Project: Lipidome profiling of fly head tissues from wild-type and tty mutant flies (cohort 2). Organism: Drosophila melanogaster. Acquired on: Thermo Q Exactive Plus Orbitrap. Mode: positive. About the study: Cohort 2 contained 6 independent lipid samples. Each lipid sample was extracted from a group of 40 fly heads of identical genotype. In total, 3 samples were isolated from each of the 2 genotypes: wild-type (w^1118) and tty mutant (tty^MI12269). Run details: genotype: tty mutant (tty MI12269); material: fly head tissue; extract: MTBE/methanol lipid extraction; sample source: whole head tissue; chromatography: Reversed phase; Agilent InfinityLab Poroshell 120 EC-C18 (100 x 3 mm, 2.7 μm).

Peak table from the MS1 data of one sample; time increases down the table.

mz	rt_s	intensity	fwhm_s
990.942	1125	1.6e5	15
1016.958	1127	1.6e5	17
774.806	1138	1.8e5	13
369.067	1142	1.5e5	259
471.018	1143	1.8e5	263
307.012	1149	4.1e5	278
367.070	1150	5.3e5	269
391.013	1155	1.4e5	243
389.015	1156	4.8e5	266
325.023	1156	3.8e5	266
346.125	1157	4.7e5	253
317.093	1173	1.4e5	257
802.837	1175	2.2e5	13
347.122	1178	4.9e5	267
830.868	1215	1.8e5	13
393.297	1239	1.5e5	289
597.936	1268	2.7e5	316
508.925	1306	1.3e5	276
568.983	1308	1.8e5	271
384.207	1323	3.2e5	295
399.178	1331	3.5e5	21
365.136	1332	4.2e5	288
515.008	1332	2.6e5	9
663.290	1333	1.7e5	21
433.004	1333	6.2e5	9
351.001	1334	1.0e6	10
337.104	1334	3.8e5	287
366.975	1334	1.3e5	11
575.016	1334	1.7e5	9
411.010	1336	8.9e5	11
493.013	1336	4.5e5	9
590.993	1336	3.8e5	7
364.973	1336	2.6e5	9
672.996	1336	1.4e5	6
508.990	1336	9.4e5	8
471.018	1337	2.5e5	13
748.982	1337	1.4e5	8
440.959	1337	1.4e5	7
360.958	1338	6.2e5	15
568.999	1338	5.7e5	10
389.015	1338	4.9e5	18
666.979	1338	4.2e5	9
442.961	1338	2.4e5	10
651.002	1338	2.4e5	9
584.976	1340	1.1e6	12
600.950	1340	1.3e5	11
742.965	1341	2.8e5	16
486.996	1341	1.4e6	15
788.543	1341	3.0e5	20
726.987	1341	2.3e5	12
644.984	1342	6.1e5	18
629.007	1342	1.8e5	12
786.527	1343	1.8e5	21
453.983	1343	1.7e5	8
547.004	1344	3.3e5	19
325.023	1344	2.9e5	26
802.973	1344	2.6e5	23
704.993	1345	1.5e5	18
562.981	1346	1.3e6	31
406.990	1346	3.8e5	29
466.998	1346	1.4e5	19
346.124	1347	2.4e5	25
611.972	1347	1.5e5	9
383.047	1347	6.7e5	27
491.976	1347	3.1e5	23
570.970	1347	2.3e5	24
521.980	1347	1.5e5	12
532.977	1348	1.7e5	17
323.990	1348	4.5e5	34
818.951	1348	2.5e5	34
564.978	1348	2.0e5	19
342.997	1348	1.6e5	29
878.959	1348	1.4e5	20
465.001	1349	5.1e5	22
639.970	1349	2.9e5	22
622.990	1349	2.5e5	19
582.952	1349	1.6e5	48
341.000	1350	9.1e5	39
324.987	1350	6.2e5	35
720.970	1350	5.7e5	30
307.012	1350	3.7e5	29
563.984	1350	3.3e5	26
540.987	1350	3.1e5	19
302.048	1350	2.6e5	25
608.963	1350	2.3e5	16
466.002	1350	1.5e5	21
399.024	1351	6.6e5	31
347.121	1351	3.1e5	21
382.998	1351	2.7e5	22
649.965	1351	1.6e5	19
345.124	1352	1.1e6	25
714.953	1352	4.0e5	23
579.963	1352	3.9e5	50
796.956	1352	3.0e5	23
443.055	1352	2.3e5	20
489.469	1352	1.8e5	15
416.986	1352	6.8e5	26
302.045	1352	5.1e5	25
303.041	1353	7.6e5	27
333.070	1353	2.0e5	24
557.013	1353	1.5e5	26
687.958	1353	1.3e5	12
459.033	1354	9.3e5	24
488.967	1354	4.2e5	24
319.018	1354	4.0e5	32
458.997	1354	2.9e5	25
640.963	1354	1.3e5	20
638.967	1354	9.5e5	29
558.961	1354	1.8e5	18
894.937	1354	1.4e5	21
730.931	1355	5.8e5	27
529.969	1355	3.6e5	22
556.965	1355	1.4e6	21
361.065	1355	5.4e5	35
450.974	1355	3.9e5	34
573.945	1355	3.2e5	25
321.052	1355	3.0e5	25
400.973	1355	2.9e5	24
616.952	1355	2.7e5	23
315.006	1355	2.3e5	40
409.973	1355	1.9e5	27
657.953	1355	1.8e5	23
646.956	1355	1.5e5	12
446.980	1355	1.4e5	31
432.964	1356	1.3e6	29
301.008	1356	6.0e5	40
499.964	1356	5.8e5	47
812.934	1356	2.3e5	28
497.458	1356	1.8e5	18
461.030	1356	1.8e5	19
498.952	1356	1.7e5	28
737.951	1356	1.6e5	34
401.009	1356	1.5e5	22
592.931	1356	1.5e5	24
538.459	1356	1.4e5	23
537.958	1356	4.4e5	32
426.967	1356	3.4e5	26
567.962	1356	2.7e5	22
534.949	1356	1.8e5	20
695.946	1356	1.3e5	18
458.963	1357	7.4e5	41
342.960	1357	6.0e5	45
557.967	1357	3.2e5	21
500.949	1357	2.9e5	34
340.963	1357	2.0e5	39
377.043	1357	8.6e5	33
321.014	1357	4.3e5	29
418.946	1357	3.3e5	26
575.950	1357	3.0e5	24
374.992	1357	1.7e5	14
377.006	1357	1.4e5	36
579.461	1357	1.3e5	19
356.978	1358	1.3e6	53
736.948	1358	7.9e5	40
334.996	1358	6.9e5	45
497.960	1358	6.2e5	36
415.956	1358	5.1e5	29
434.942	1358	4.0e5	29
336.035	1358	2.1e5	28
576.935	1358	1.8e5	26
316.001	1358	1.7e5	47
455.954	1358	1.4e5	18
495.920	1358	1.4e5	30
532.923	1360	3.2e5	44
608.909	1360	1.9e5	25
317.989	1360	2.2e5	39
433.967	1360	1.5e5	30
357.981	1360	1.3e5	41
474.974	1361	5.9e5	32
417.961	1361	4.6e5	34
459.465	1361	1.9e5	38
619.960	1362	1.6e5	31
450.920	1363	4.4e5	41
500.466	1365	1.4e5	44
374.938	1366	1.3e5	29
538.945	1375	1.5e5	44
359.006	1379	2.5e5	61
380.951	1387	1.5e5	4
359.006	1427	1.8e5	5
